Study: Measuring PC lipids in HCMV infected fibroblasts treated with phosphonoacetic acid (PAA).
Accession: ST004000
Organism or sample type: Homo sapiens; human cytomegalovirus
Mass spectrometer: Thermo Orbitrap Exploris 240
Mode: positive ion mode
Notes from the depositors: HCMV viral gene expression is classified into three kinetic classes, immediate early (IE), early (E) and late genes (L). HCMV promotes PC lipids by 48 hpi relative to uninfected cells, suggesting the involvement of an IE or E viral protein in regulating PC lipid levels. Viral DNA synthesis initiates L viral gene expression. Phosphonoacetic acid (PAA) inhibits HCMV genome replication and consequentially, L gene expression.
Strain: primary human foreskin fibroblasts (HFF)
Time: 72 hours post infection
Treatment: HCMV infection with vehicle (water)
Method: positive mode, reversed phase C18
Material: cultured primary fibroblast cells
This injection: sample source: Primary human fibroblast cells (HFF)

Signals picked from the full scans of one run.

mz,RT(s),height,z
590.4268,1604,1.0e5,-
644.4941,1604,1.0e5,-
217.1071,1604,9.7e4,-
445.1200,1604,6.7e4,-
996.6044,1605,2.3e5,1
462.3059,1605,2.1e5,1
820.4990,1605,1.9e5,1
702.5360,1605,1.4e5,-
544.1375,1605,1.1e5,-
649.5066,1605,1.0e5,-
777.4755,1605,7.4e4,-
403.2325,1606,3.7e5,-
556.4418,1606,2.7e5,-
908.5515,1606,2.1e5,1
600.4677,1606,1.8e5,-
677.5382,1606,1.5e5,-
746.5628,1606,8.6e4,-
476.9066,1606,7.0e4,-
365.1935,1606,6.7e4,-
570.4573,1607,4.4e5,-
526.4311,1607,4.3e5,1
512.4153,1607,2.2e5,-
425.2146,1607,2.1e5,-
952.5775,1607,1.7e5,1
476.3216,1607,1.7e5,-
428.3368,1607,1.2e5,-
659.5134,1607,9.0e4,-
394.3527,1607,8.2e4,-
519.3340,1607,7.8e4,-
614.4835,1608,3.0e5,-
490.3373,1608,2.7e5,1
663.5221,1608,2.3e5,-
468.3893,1608,2.2e5,-
864.5257,1608,1.7e5,1
505.3563,1608,1.4e5,-
828.2780,1608,8.7e4,-
439.3824,1608,7.9e4,-
226.1589,1608,6.3e4,-
562.4017,1609,6.9e5,1
482.4050,1609,3.5e5,1
548.3860,1609,2.3e5,-
534.3704,1609,2.1e5,1
475.2968,1609,2.0e5,1
776.4730,1609,1.8e5,-
497.2788,1609,1.4e5,-
336.3263,1609,8.9e4,-
255.2318,1609,6.9e4,-
532.3996,1609,6.5e4,-
321.2403,1609,6.3e4,-
219.1743,1610,4.1e5,-
228.2321,1610,1.9e5,-
343.2113,1610,1.3e5,-
424.3633,1610,1.3e5,-
571.4605,1610,1.1e5,-
732.4468,1610,8.5e4,-
251.0468,1611,2.8e5,-
584.4728,1611,2.3e5,-
733.4514,1611,1.2e5,-
251.1641,1611,1.0e5,-
579.4268,1612,7.0e4,-
430.3890,1613,2.7e5,1
355.0698,1613,1.3e5,-
675.1472,1613,1.1e5,-
907.2587,1613,6.9e4,-
317.2410,1614,2.6e5,-
628.4990,1614,1.7e5,-
371.1012,1614,1.4e5,-
356.3523,1614,1.3e5,-
464.2924,1614,9.2e4,-
394.3526,1614,7.0e4,-
892.5564,1614,6.4e4,-
438.3787,1615,2.1e5,-
269.2474,1615,1.2e5,-
850.5095,1615,1.1e5,-
279.0934,1615,1.0e5,-
585.4765,1615,7.9e4,-
352.8975,1615,7.4e4,-
751.5621,1615,6.3e4,-
420.3319,1616,1.5e5,-
240.2323,1616,8.4e4,-
540.4467,1617,2.1e5,-
335.2215,1617,1.4e5,-
906.2592,1617,7.9e4,-
220.1777,1617,7.3e4,-
496.4207,1618,2.3e5,-
699.2556,1618,1.0e5,-
518.3838,1618,8.0e4,-
492.1659,1619,1.5e5,-
313.2737,1619,1.4e5,-
765.5773,1619,1.1e5,-
205.0859,1619,7.2e4,-
353.2662,1620,3.2e5,-
598.4886,1620,1.2e5,-
511.5196,1620,2.0e5,-
628.1944,1620,1.9e5,1
654.3139,1620,1.1e5,-
278.2454,1621,5.8e5,1
452.3944,1621,1.8e5,-
790.5595,1621,1.2e5,-
702.8636,1621,6.6e4,-
258.2701,1622,3.4e5,-
282.2790,1622,1.3e5,-
201.2042,1622,8.6e4,-
310.3103,1623,1.2e5,-
539.5506,1623,1.1e5,-
471.4519,1624,4.8e5,1
457.4364,1624,2.3e5,-
297.2188,1624,1.3e5,-
624.2360,1624,1.1e5,-
506.4201,1624,7.7e4,-
696.8457,1624,7.2e4,-
443.4208,1625,3.8e5,1
406.3290,1625,3.7e5,1
244.2269,1625,7.4e4,-
510.4357,1625,7.2e4,-
384.3472,1626,6.1e5,1
610.1839,1626,1.9e5,-
270.2791,1626,1.0e5,-
422.3028,1626,9.3e4,-
485.4675,1627,5.4e5,1
321.3151,1627,1.3e5,-
367.2816,1627,1.2e5,-
345.3000,1627,1.1e5,-
458.4397,1627,1.0e5,-
340.3485,1627,1.0e5,-
628.8582,1627,8.7e4,-
428.3843,1628,1.3e5,-
566.8881,1628,1.0e5,-
221.1171,1628,9.5e4,-
702.2134,1629,1.8e5,-
226.2166,1629,1.5e5,-
352.8976,1629,9.8e4,-
761.2199,1630,1.8e5,-
225.1961,1631,5.0e5,-
283.2631,1631,3.4e5,-
760.5848,1631,2.7e5,-
483.3466,1631,2.7e5,1
279.0932,1631,9.3e4,-
306.2767,1632,7.1e5,1
750.5582,1632,1.6e5,-
732.5527,1632,1.1e5,-
282.2216,1633,3.2e5,-
303.2253,1633,2.1e5,-
423.3264,1633,1.5e5,-
289.2097,1633,1.2e5,-
209.2012,1635,8.5e5,1
381.2977,1635,5.7e5,1
906.5724,1635,4.1e5,1
294.9388,1635,2.2e5,-
833.2409,1635,2.0e5,-
765.5776,1635,1.3e5,-
343.3681,1635,1.2e5,-
362.9263,1636,2.4e5,-
363.2529,1636,1.8e5,-
590.4329,1636,1.5e5,-
256.0459,1638,2.5e5,-
492.8836,1638,1.7e5,-
341.3049,1639,1.5e5,-
685.2035,1640,2.6e5,-
578.4411,1640,2.3e5,-
214.2164,1640,2.1e5,-
481.3983,1642,3.6e5,-
237.1637,1642,2.9e5,-
310.2312,1642,2.4e5,-
507.3872,1645,5.9e5,-
520.3993,1645,2.8e5,-
546.4148,1646,5.1e5,-
262.1518,1646,4.4e5,-
453.3669,1646,2.8e5,-
200.2009,1647,5.2e5,-
458.4204,1647,3.5e5,-
544.4358,1647,3.2e5,-
495.4137,1648,5.3e5,-
422.3264,1648,4.6e5,-
444.4045,1648,3.6e5,-
784.5774,1648,2.8e5,-
490.3887,1650,7.0e5,1
472.4360,1650,5.0e5,-
430.3891,1650,4.8e5,-
564.4255,1650,4.1e5,-
436.3420,1651,6.3e5,-
431.2376,1651,5.9e5,-
783.5744,1651,5.6e5,-
549.2409,1651,4.4e5,-
212.2009,1651,3.4e5,-
202.1802,1651,3.2e5,-
550.4102,1651,2.7e5,-
312.3260,1652,4.8e5,-
532.3994,1652,4.0e5,-
578.4412,1652,3.4e5,-
296.2154,1654,7.5e5,-
548.3861,1654,2.8e5,-
397.4154,1655,1.6e5,-
360.3237,1657,3.1e5,-
216.1958,1657,1.9e5,-
560.8713,1657,1.7e5,-
764.5740,1657,1.6e5,-
518.3844,1657,1.4e5,-
760.5847,1657,1.4e5,-
226.2166,1657,1.3e5,-
562.4016,1658,2.8e5,-
283.2634,1658,1.0e5,-
213.2042,1658,8.3e4,-
556.2546,1659,2.2e5,-
306.2768,1659,7.9e4,-
439.4620,1660,1.4e5,-
1171.7483,1660,1.2e5,-
201.2042,1660,8.5e4,-
506.4200,1661,2.6e5,-
367.2632,1661,2.5e5,-
702.8630,1661,1.1e5,-
317.2410,1662,2.3e5,-
750.5581,1662,1.3e5,-
765.5772,1662,9.2e4,-
446.8878,1662,8.6e4,-
728.5611,1662,8.0e4,-
248.0254,1662,7.7e4,-
226.1995,1663,6.2e4,-
467.4934,1664,3.1e5,1
453.4778,1664,2.9e5,1
520.4357,1664,2.0e5,1
230.2114,1664,1.2e5,-
352.8977,1664,9.5e4,-
348.9792,1664,6.7e4,-
338.2842,1665,4.7e5,-
419.3156,1665,3.4e5,1
424.8969,1665,1.7e5,-
425.4464,1665,1.6e5,-
566.8883,1665,1.4e5,-
576.8457,1665,6.5e4,-
423.3258,1666,2.0e5,1
696.8461,1666,8.4e4,-
634.8757,1666,7.6e4,-
497.3812,1667,7.4e4,-
289.2098,1667,6.8e4,-
256.0460,1668,1.7e5,-
339.2877,1668,1.3e5,-
284.9099,1668,7.1e4,-
962.6345,1669,3.6e5,1
356.9093,1669,1.6e5,-
441.2977,1669,1.2e5,-
1004.6833,1669,1.1e5,1
628.8586,1669,1.0e5,-
1046.7297,1669,8.7e4,-
294.9388,1670,1.8e5,-
362.9263,1670,1.7e5,-
983.5641,1670,1.0e5,-
278.2454,1670,7.6e4,-
550.8426,1670,7.2e4,-
1018.6982,1670,6.3e4,-
498.9009,1670,6.2e4,-
482.8555,1671,6.9e4,-
463.4259,1673,1.2e5,-
288.9219,1674,1.2e5,-
513.8425,1690,4.6e5,1
467.8370,1690,2.0e5,1
471.7957,1690,1.2e5,1
453.7847,1690,1.1e5,-
481.8890,1690,1.0e5,1
511.8471,1690,8.2e4,-
453.8580,1690,7.3e4,-
408.7875,1690,6.3e4,-
485.8113,1694,1.5e5,1
470.8117,1694,7.5e4,-
513.8425,1706,1.9e5,-
485.8113,1706,7.9e4,-
350.9824,1706,7.4e4,-
760.5852,1710,7.1e4,1
513.8425,1720,5.9e5,-
467.8370,1720,1.2e5,-
760.5852,1723,1.5e5,1
732.5539,1723,9.6e4,1
786.6011,1723,6.3e4,1
513.8424,1734,1.2e5,-
485.8113,1734,7.8e4,-
513.8424,1767,1.3e5,-
